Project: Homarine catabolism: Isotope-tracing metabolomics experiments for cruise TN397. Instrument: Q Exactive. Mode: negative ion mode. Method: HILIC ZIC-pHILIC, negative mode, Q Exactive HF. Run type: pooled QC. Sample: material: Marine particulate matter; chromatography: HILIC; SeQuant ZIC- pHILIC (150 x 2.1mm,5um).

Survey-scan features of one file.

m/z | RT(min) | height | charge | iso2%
164.0570 | 15.53 | 7.2e4 | - | -
239.1052 | 15.53 | 7.0e4 | - | -
228.0696 | 15.54 | 6.1e4 | - | -
217.0726 | 15.54 | 5.4e4 | - | -
131.0603 | 15.54 | 5.3e4 | - | -
61.0368 | 15.56 | 8.9e4 | - | -
96.9705 | 15.56 | 6.1e4 | - | -
122.0237 | 15.57 | 5.9e4 | - | -
123.0383 | 15.57 | 5.2e4 | - | -
92.0130 | 15.59 | 6.9e4 | - | -
91.0389 | 15.59 | 5.7e4 | - | -
112.9981 | 15.61 | 1.8e5 | - | -
214.0809 | 15.61 | 1.2e5 | - | -
115.0502 | 15.61 | 8.9e4 | - | -
220.0836 | 15.61 | 5.6e4 | - | -
215.0095 | 15.61 | 5.0e4 | - | -
174.0413 | 15.61 | 4.9e4 | - | -
137.0458 | 15.63 | 1.3e5 | - | -
135.0190 | 15.63 | 8.9e4 | - | -
123.0301 | 15.63 | 8.0e4 | - | -
83.9930 | 15.63 | 6.7e4 | - | -
168.0771 | 15.63 | 5.6e4 | - | -
205.0726 | 15.64 | 1.1e5 | - | -
153.0661 | 15.64 | 5.8e4 | - | -
172.9573 | 15.64 | 5.5e4 | - | -
175.0242 | 15.66 | 1.9e5 | - | -
117.0197 | 15.66 | 1.4e5 | - | -
119.0433 | 15.66 | 6.4e4 | - | -
96.0079 | 15.67 | 2.3e5 | - | -
134.0714 | 15.67 | 2.3e5 | - | -
164.0457 | 15.67 | 1.9e5 | - | -
161.0824 | 15.67 | 1.6e5 | - | -
129.0296 | 15.67 | 9.9e4 | - | -
172.0702 | 15.67 | 9.0e4 | - | -
243.0997 | 15.67 | 8.7e4 | - | -
122.0713 | 15.67 | 7.3e4 | - | -
103.0290 | 15.67 | 6.7e4 | - | -
153.0297 | 15.67 | 6.4e4 | - | -
203.0569 | 15.67 | 6.2e4 | - | -
246.0995 | 15.67 | 5.3e4 | - | -
224.0941 | 15.67 | 5.0e4 | - | -
111.0189 | 15.69 | 3.4e5 | - | -
125.0346 | 15.69 | 3.2e5 | - | -
146.0714 | 15.69 | 3.0e5 | - | -
84.0191 | 15.69 | 2.4e5 | - | -
152.0457 | 15.69 | 2.2e5 | - | -
94.0035 | 15.69 | 1.7e5 | - | -
162.0777 | 15.69 | 1.3e5 | - | -
96.0317 | 15.69 | 7.2e4 | - | -
160.0701 | 15.69 | 6.3e4 | - | -
119.0478 | 15.69 | 6.3e4 | - | -
77.0133 | 15.69 | 5.0e4 | - | -
66.0166 | 15.70 | 9.5e4 | - | -
109.0032 | 15.70 | 5.8e4 | - | -
174.0665 | 15.73 | 1.5e5 | - | -
73.0157 | 15.75 | 4.2e5 | - | -
119.0240 | 15.75 | 3.2e5 | - | -
196.0624 | 15.75 | 1.0e5 | - | -
126.0298 | 15.75 | 8.4e4 | - | -
213.0888 | 15.75 | 8.0e4 | - | -
182.0464 | 15.75 | 5.0e4 | - | -
98.0236 | 15.76 | 4.5e5 | - | -
116.0243 | 15.76 | 3.6e5 | - | -
138.0663 | 15.76 | 3.5e5 | - | -
137.0346 | 15.76 | 3.2e5 | - | -
140.0456 | 15.76 | 2.5e5 | - | -
135.0553 | 15.76 | 2.5e5 | - | -
113.0345 | 15.76 | 2.4e5 | - | -
79.0289 | 15.76 | 1.9e5 | - | -
123.0189 | 15.76 | 1.8e5 | - | -
119.0604 | 15.76 | 1.7e5 | - | -
158.0463 | 15.76 | 1.6e5 | - | -
139.0503 | 15.76 | 1.6e5 | - | -
210.0781 | 15.76 | 1.3e5 | - | -
164.0822 | 15.76 | 1.2e5 | - | -
203.0933 | 15.76 | 1.2e5 | - | -
204.0886 | 15.76 | 1.1e5 | - | -
84.0443 | 15.76 | 8.2e4 | - | -
125.0710 | 15.76 | 8.1e4 | - | -
180.0772 | 15.76 | 7.9e4 | - | -
96.0443 | 15.76 | 7.8e4 | - | -
85.0031 | 15.76 | 7.3e4 | - | -
85.0395 | 15.76 | 7.2e4 | - | -
168.0406 | 15.76 | 6.6e4 | - | -
153.0661 | 15.76 | 6.5e4 | - | -
182.0564 | 15.76 | 5.5e4 | - | -
151.0698 | 15.76 | 5.5e4 | - | -
176.0651 | 15.76 | 5.4e4 | - | -
134.0544 | 15.76 | 5.3e4 | - | -
187.0982 | 15.76 | 5.3e4 | - | -
89.9797 | 15.76 | 5.2e4 | - | -
102.0185 | 15.76 | 5.2e4 | - | -
88.0392 | 15.76 | 5.0e4 | - | -
110.0429 | 15.78 | 2.0e5 | - | -
176.0458 | 15.78 | 8.3e4 | - | -
61.0014 | 15.79 | 3.1e5 | - | -
119.0352 | 15.79 | 1.1e5 | - | -
234.8720 | 15.79 | 8.0e4 | - | -
238.8698 | 15.79 | 7.5e4 | - | -
149.0823 | 15.79 | 6.3e4 | - | -
100.9981 | 15.79 | 6.2e4 | - | -
99.0076 | 15.79 | 5.0e4 | - | -
61.0041 | 15.81 | 7.6e4 | - | -
185.0462 | 15.81 | 6.9e4 | - | -
153.0409 | 15.81 | 5.9e4 | - | -
69.0163 | 15.81 | 5.6e4 | - | -
107.0368 | 15.83 | 1.2e5 | - | -
193.0726 | 15.83 | 1.1e5 | - | -
80.0242 | 15.83 | 9.9e4 | - | -
255.1000 | 15.83 | 7.3e4 | - | -
137.0710 | 15.83 | 6.9e4 | - | -
100.0392 | 15.84 | 1.6e5 | - | -
141.0296 | 15.84 | 6.6e4 | - | -
232.0839 | 15.84 | 6.2e4 | - | -
61.0104 | 15.84 | 5.6e4 | - | -
227.0576 | 15.84 | 5.1e4 | - | -
240.8707 | 15.86 | 1.0e5 | - | -
115.0138 | 15.86 | 9.6e4 | - | -
154.0613 | 15.87 | 1.1e5 | - | -
213.0735 | 15.87 | 9.5e4 | - | -
213.0891 | 15.87 | 7.7e4 | - | -
162.8927 | 15.87 | 5.4e4 | - | -
61.0271 | 15.89 | 1.1e5 | - | -
165.0407 | 15.89 | 7.4e4 | - | -
217.0728 | 15.89 | 7.0e4 | - | -
226.0733 | 15.89 | 6.1e4 | - | -
141.0659 | 15.89 | 5.7e4 | - | -
152.0820 | 15.89 | 5.0e4 | - | -
171.1382 | 15.89 | 5.0e4 | - | -
170.0465 | 15.90 | 7.2e4 | - | -
83.0320 | 15.90 | 5.3e4 | - | -
134.8936 | 15.92 | 5.4e5 | - | -
189.0776 | 15.92 | 3.4e5 | - | -
172.0621 | 15.92 | 2.9e5 | - | -
161.0460 | 15.92 | 2.5e5 | - | -
78.9177 | 15.92 | 2.4e5 | - | -
80.9157 | 15.92 | 2.1e5 | - | -
152.9167 | 15.92 | 2.0e5 | - | -
184.0623 | 15.92 | 2.0e5 | - | -
151.0616 | 15.92 | 1.8e5 | - | -
136.8906 | 15.92 | 1.7e5 | - | -
178.0615 | 15.92 | 1.6e5 | - | -
118.9409 | 15.92 | 1.6e5 | - | -
158.0351 | 15.92 | 1.6e5 | - | -
147.0303 | 15.92 | 1.5e5 | - | -
94.0399 | 15.92 | 1.5e5 | - | -
142.0401 | 15.92 | 1.4e5 | - | -
148.0619 | 15.92 | 1.3e5 | - | -
191.0569 | 15.92 | 1.3e5 | - | -
176.0822 | 15.92 | 1.2e5 | - | -
147.0555 | 15.92 | 1.1e5 | - | -
211.0734 | 15.92 | 1.0e5 | - | -
199.0619 | 15.92 | 8.8e4 | - | -
162.0301 | 15.92 | 8.5e4 | - | -
108.0322 | 15.92 | 7.8e4 | - | -
103.0389 | 15.92 | 7.1e4 | - | -
242.1045 | 15.92 | 5.3e4 | - | -
215.0934 | 15.92 | 5.1e4 | - | -
102.0549 | 15.93 | 8.6e4 | - | -
61.0174 | 15.98 | 4.4e5 | - | -
61.0046 | 15.98 | 8.7e4 | - | -
94.9631 | 15.99 | 5.5e4 | - | -
115.0057 | 16.06 | 7.4e4 | - | -
135.0383 | 16.06 | 6.7e4 | - | -
76.0028 | 16.07 | 2.6e5 | - | -
189.0776 | 16.07 | 2.3e5 | - | -
155.0454 | 16.07 | 6.2e4 | - | -
123.0301 | 16.07 | 5.1e4 | - | -
76.9868 | 16.09 | 4.6e5 | - | -
108.0192 | 16.09 | 3.9e5 | - | -
134.0714 | 16.09 | 1.6e5 | - | -
160.0620 | 16.09 | 1.2e5 | - | -
117.0197 | 16.09 | 1.1e5 | - | -
177.0410 | 16.09 | 5.9e4 | - | -
143.0353 | 16.12 | 8.9e4 | - | -
137.0539 | 16.12 | 6.7e4 | - | -
228.0696 | 16.12 | 5.3e4 | - | -
61.0367 | 16.13 | 8.1e4 | - | -
150.9585 | 16.13 | 4.9e4 | - | -
114.9330 | 16.16 | 5.0e4 | - | -
76.9902 | 16.21 | 3.2e5 | - | -
214.0803 | 16.21 | 8.6e4 | - | -
211.9118 | 16.21 | 5.9e4 | - | -
156.9423 | 16.23 | 4.9e4 | - | -
121.0509 | 16.24 | 5.8e5 | - | -
188.0936 | 16.24 | 5.5e4 | - | -
95.9790 | 16.26 | 1.6e5 | - | -
85.0031 | 16.26 | 5.4e4 | - | -
137.0458 | 16.28 | 1.2e5 | - | -
80.0242 | 16.28 | 8.4e4 | - | -
147.0555 | 16.28 | 5.1e4 | - | -
116.9274 | 16.31 | 6.2e5 | - | -
61.0270 | 16.31 | 8.2e4 | - | -
122.0348 | 16.34 | 6.2e5 | - | -
61.0011 | 16.43 | 3.4e5 | - | -
132.9833 | 16.45 | 4.5e5 | - | -
122.0348 | 16.50 | 5.5e5 | - | -
123.0301 | 16.50 | 5.3e4 | - | -
214.0807 | 16.51 | 1.1e5 | - | -
61.0173 | 16.53 | 4.6e5 | - | -
76.9868 | 16.53 | 3.9e5 | - | -
213.0891 | 16.53 | 6.0e4 | - | -
185.0463 | 16.53 | 5.0e4 | - | -
133.9841 | 16.54 | 1.3e5 | - | -
61.0270 | 16.57 | 8.3e4 | - | -
131.0353 | 16.62 | 5.8e5 | - | -
148.0507 | 16.62 | 5.8e5 | - | -
134.0350 | 16.62 | 5.5e5 | - | -
110.0349 | 16.62 | 5.3e5 | - | -
163.0618 | 16.62 | 4.8e5 | - | -
76.9868 | 16.62 | 4.8e5 | - | -
121.0509 | 16.62 | 4.7e5 | - | -
90.0086 | 16.62 | 4.6e5 | - | -
133.0509 | 16.62 | 4.5e5 | - | -
93.0082 | 16.62 | 4.3e5 | - | -
107.0240 | 16.62 | 4.3e5 | - | -
150.0664 | 16.62 | 3.3e5 | - | -
157.0511 | 16.62 | 3.1e5 | - | -
159.0668 | 16.62 | 3.0e5 | - | -
147.0667 | 16.62 | 2.9e5 | - | -
171.0669 | 16.62 | 2.7e5 | - | -
162.0665 | 16.62 | 2.6e5 | - | -
125.0346 | 16.62 | 2.3e5 | - | -
116.0243 | 16.62 | 2.2e5 | - | -
67.0289 | 16.62 | 2.2e5 | - | -
161.0460 | 16.62 | 1.7e5 | - | -
94.0035 | 16.62 | 1.5e5 | - | -
147.0303 | 16.62 | 7.7e4 | - | -
178.0615 | 16.62 | 7.1e4 | - | -
196.0624 | 16.62 | 6.3e4 | - | -
158.0715 | 16.62 | 6.2e4 | - | -
204.0885 | 16.62 | 5.9e4 | - | -
84.0443 | 16.62 | 5.7e4 | - | -
191.0569 | 16.62 | 5.7e4 | - | -
80.0242 | 16.62 | 5.5e4 | - | -
154.0613 | 16.62 | 5.1e4 | - | -
228.0888 | 16.62 | 4.9e4 | - | -
193.0726 | 16.62 | 4.9e4 | - | -
175.0618 | 16.64 | 2.1e5 | - | -
191.0932 | 16.64 | 5.4e4 | - | -
136.9391 | 16.65 | 1.3e5 | - | -
194.9300 | 16.65 | 5.8e4 | - | -
61.0174 | 16.68 | 4.6e5 | - | -
211.9120 | 16.68 | 5.1e4 | - | -
213.0736 | 16.71 | 8.9e4 | - | -
176.0571 | 16.73 | 7.1e4 | - | -
61.0175 | 16.74 | 5.6e5 | - | -
131.0353 | 16.79 | 5.9e5 | - | -
118.0399 | 16.79 | 4.0e5 | - | -
89.0133 | 16.79 | 1.8e5 | - | -
169.0512 | 16.79 | 6.8e4 | - | -
148.0620 | 16.79 | 6.2e4 | - | -
204.0885 | 16.79 | 5.1e4 | - | -
241.0844 | 16.82 | 5.2e4 | - | -
93.0083 | 16.87 | 4.4e5 | - | -
118.0399 | 16.87 | 4.2e5 | - | -
171.0669 | 16.87 | 3.6e5 | 1 | -
189.0776 | 16.87 | 2.2e5 | - | -
191.0933 | 16.87 | 7.8e4 | - | -
205.0728 | 16.87 | 7.4e4 | - | -
210.0782 | 16.87 | 7.3e4 | - | -
176.0458 | 16.87 | 7.1e4 | - | -
132.0193 | 16.87 | 7.0e4 | - | -
176.0822 | 16.87 | 7.0e4 | - | -
159.0302 | 16.87 | 6.7e4 | - | -
97.0032 | 16.87 | 6.0e4 | - | -
164.0651 | 16.87 | 5.1e4 | - | -
61.0270 | 16.96 | 9.8e4 | - | -
214.0799 | 16.98 | 8.8e4 | - | -
76.9868 | 16.99 | 5.1e5 | - | -
172.0622 | 16.99 | 1.8e5 | - | -
225.0891 | 16.99 | 6.7e4 | - | -
91.0209 | 17.01 | 2.2e5 | - | -
171.1383 | 17.02 | 5.2e4 | - | -
118.9258 | 17.02 | 4.9e4 | - | -
122.0349 | 17.04 | 5.9e5 | - | -
194.9054 | 17.04 | 1.6e5 | - | -
99.9246 | 17.04 | 6.5e4 | - | -
150.9586 | 17.04 | 6.2e4 | - | -
117.9276 | 17.06 | 1.6e5 | - | -
61.0020 | 17.06 | 1.5e5 | - | -
114.9330 | 17.06 | 7.7e4 | - | -
61.0174 | 17.07 | 5.2e5 | - | -
134.9809 | 17.07 | 1.5e5 | - | -
80.0242 | 17.09 | 5.6e4 | - | -
76.9868 | 17.10 | 6.1e5 | - | -
140.0456 | 17.10 | 1.4e5 | - | -
174.0778 | 17.10 | 8.1e4 | - | -
146.0544 | 17.10 | 8.1e4 | - | -
169.0512 | 17.10 | 5.8e4 | - | -
61.0270 | 17.12 | 9.6e4 | - | -
96.0192 | 17.12 | 5.2e4 | - | -
213.0734 | 17.13 | 8.8e4 | - | -
163.0617 | 17.15 | 6.1e5 | 1 | -
107.0240 | 17.15 | 5.5e5 | - | -
130.0401 | 17.15 | 5.5e5 | 1 | -
121.0509 | 17.15 | 5.4e5 | - | -
118.0400 | 17.15 | 4.7e5 | - | -
124.0506 | 17.15 | 4.6e5 | - | -
159.0668 | 17.15 | 4.6e5 | - | -
133.0509 | 17.15 | 4.6e5 | - | -
93.0083 | 17.15 | 4.4e5 | - | -
90.0086 | 17.15 | 4.1e5 | - | -
108.0192 | 17.15 | 4.0e5 | - | -
157.0512 | 17.15 | 3.8e5 | - | -
65.9973 | 17.15 | 3.6e5 | - | -
175.0618 | 17.15 | 3.2e5 | - | -
162.0665 | 17.15 | 3.1e5 | - | -
121.0396 | 17.15 | 3.0e5 | - | -
138.0663 | 17.15 | 3.0e5 | - | -
149.0460 | 17.15 | 2.4e5 | - | -
161.0461 | 17.15 | 2.3e5 | - | -
76.0028 | 17.15 | 2.3e5 | - | -
89.0133 | 17.15 | 2.1e5 | - | -
123.0190 | 17.15 | 1.8e5 | - | -
173.0826 | 17.15 | 1.8e5 | - | -
110.0429 | 17.15 | 1.5e5 | - | -
165.0774 | 17.15 | 1.3e5 | - | -
135.0667 | 17.15 | 1.3e5 | - | -
135.0302 | 17.15 | 1.3e5 | - | -
117.0197 | 17.15 | 1.0e5 | - | -
156.0559 | 17.15 | 9.2e4 | - | -
188.0572 | 17.15 | 8.7e4 | - | -
228.0889 | 17.15 | 8.2e4 | - | -
185.0827 | 17.15 | 8.0e4 | - | -
143.0354 | 17.15 | 7.5e4 | - | -
147.0302 | 17.15 | 7.3e4 | - | -
119.0353 | 17.15 | 7.1e4 | - | -
205.0727 | 17.15 | 6.8e4 | - | -
203.0933 | 17.15 | 6.5e4 | - | -
85.0031 | 17.15 | 6.3e4 | - | -
191.0933 | 17.15 | 5.8e4 | - | -
176.0823 | 17.15 | 5.6e4 | - | -
96.0443 | 17.15 | 5.3e4 | - | -
176.0571 | 17.15 | 5.2e4 | - | -
176.0459 | 17.15 | 5.0e4 | - | -
61.0029 | 17.17 | 1.0e5 | - | -
102.9875 | 17.17 | 5.1e4 | - | -
209.0087 | 17.21 | 2.6e5 | - | -
165.0186 | 17.21 | 1.0e5 | - | -
61.0174 | 17.29 | 5.6e5 | - | -
158.0714 | 17.32 | 5.8e4 | - | -
115.0502 | 17.32 | 5.0e4 | - | -
172.9762 | 17.34 | 8.7e4 | - | -
214.0806 | 17.37 | 7.7e4 | - | -
94.9631 | 17.37 | 5.5e4 | - | -
96.9589 | 17.40 | 5.6e5 | - | -
194.9053 | 17.40 | 2.0e5 | - | -
213.0736 | 17.40 | 9.5e4 | - | -
61.0050 | 17.40 | 5.3e4 | - | -
171.1382 | 17.40 | 5.0e4 | - | -
117.9276 | 17.41 | 1.4e5 | - | -
134.8936 | 17.41 | 1.3e5 | - | -
114.9329 | 17.41 | 7.1e4 | - | -
118.9258 | 17.41 | 5.3e4 | - | -
115.0503 | 17.41 | 5.3e4 | - | -
94.0035 | 17.45 | 2.0e5 | - | -
160.0620 | 17.45 | 1.4e5 | - | -
61.0359 | 17.45 | 1.2e5 | - | -
154.0613 | 17.45 | 8.0e4 | - | -
93.0193 | 17.45 | 6.9e4 | - | -
211.0734 | 17.45 | 6.9e4 | - | -
168.0407 | 17.45 | 6.6e4 | - | -
97.0032 | 17.45 | 6.5e4 | - | -
127.0139 | 17.45 | 5.9e4 | - | -
155.0453 | 17.45 | 5.9e4 | - | -
112.0505 | 17.45 | 5.1e4 | - | -
107.0239 | 17.46 | 6.1e5 | - | -
123.0553 | 17.46 | 6.1e5 | 1 | -
76.9868 | 17.46 | 5.5e5 | - | -
124.0506 | 17.46 | 5.4e5 | - | -
65.9973 | 17.46 | 5.4e5 | - | -
108.0192 | 17.46 | 5.3e5 | - | -
97.0396 | 17.46 | 5.0e5 | - | -
111.0553 | 17.46 | 4.6e5 | - | -
98.0236 | 17.46 | 4.5e5 | - | -
69.0082 | 17.46 | 3.7e5 | - | -
138.0663 | 17.46 | 3.1e5 | - | -
149.0459 | 17.46 | 3.1e5 | - | -
67.0289 | 17.46 | 3.1e5 | - | -
111.0188 | 17.46 | 2.7e5 | - | -
137.0347 | 17.46 | 2.6e5 | - | -
84.0191 | 17.46 | 2.5e5 | - | -
76.0028 | 17.46 | 2.4e5 | - | -
177.0775 | 17.46 | 2.4e5 | - | -
113.0345 | 17.46 | 2.3e5 | - | -
104.0243 | 17.46 | 2.1e5 | - | -
161.0460 | 17.46 | 2.0e5 | - | -
152.0457 | 17.46 | 1.9e5 | - | -
140.0456 | 17.46 | 1.9e5 | - | -
134.0713 | 17.46 | 1.6e5 | - | -
98.0348 | 17.46 | 1.6e5 | - | -
127.0502 | 17.46 | 1.5e5 | - | -
137.0459 | 17.46 | 1.5e5 | - | -
150.0300 | 17.46 | 1.4e5 | - | -
79.0289 | 17.46 | 1.4e5 | - | -
115.0138 | 17.46 | 1.3e5 | - | -
84.0443 | 17.46 | 5.5e4 | - | -
90.0086 | 17.48 | 6.1e5 | - | -
157.0512 | 17.48 | 5.8e5 | - | -
